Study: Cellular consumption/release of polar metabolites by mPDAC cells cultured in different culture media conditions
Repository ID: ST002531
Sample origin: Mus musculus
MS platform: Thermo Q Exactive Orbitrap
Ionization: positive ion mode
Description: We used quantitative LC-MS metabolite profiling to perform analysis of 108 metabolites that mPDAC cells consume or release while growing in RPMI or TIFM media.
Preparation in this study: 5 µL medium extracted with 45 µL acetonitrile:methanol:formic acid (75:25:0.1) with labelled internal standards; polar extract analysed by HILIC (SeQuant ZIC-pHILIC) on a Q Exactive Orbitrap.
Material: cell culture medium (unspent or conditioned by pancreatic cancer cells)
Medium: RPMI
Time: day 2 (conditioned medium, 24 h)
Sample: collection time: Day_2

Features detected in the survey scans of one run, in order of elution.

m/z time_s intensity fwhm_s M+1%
159.521 565 1.1e5 15 -
86.420 565 1.0e5 9 -
156.094 567 4.7e5 6 -
156.090 567 3.7e5 13 -
95.061 567 2.9e5 33 -
111.056 567 2.0e5 6 -
170.129 567 1.5e5 15 -
232.649 567 1.5e5 18 -
130.087 567 1.5e5 14 -
98.814 567 1.4e5 13 -
290.270 567 1.2e5 80 -
123.056 567 8.3e4 15 -
344.115 568 4.3e5 11 -
300.169 568 4.0e5 12 -
112.087 568 1.9e5 7 -
195.089 568 1.6e5 31 -
364.986 568 1.6e5 15 -
100.112 568 1.5e5 15 -
115.957 568 1.4e5 13 -
271.362 568 1.4e5 5 -
106.000 568 9.7e4 12 -
74.201 568 9.7e4 11 -
454.187 569 5.5e5 13 -
323.154 569 3.5e5 7 -
113.198 569 2.8e5 7 -
216.327 569 2.0e5 25 -
324.150 569 1.9e5 11 -
181.091 569 1.8e5 26 -
256.784 569 1.5e5 14 -
74.229 569 9.5e4 11 -
156.061 570 3.9e5 12 -
181.100 570 2.9e5 12 -
662.499 570 2.6e5 18 -
136.105 570 1.6e5 15 -
85.193 570 1.3e5 17 -
89.217 570 1.1e5 21 -
688.067 570 1.1e5 11 -
320.167 571 4.9e5 17 -
553.837 571 3.6e5 9 -
362.085 571 2.9e5 11 -
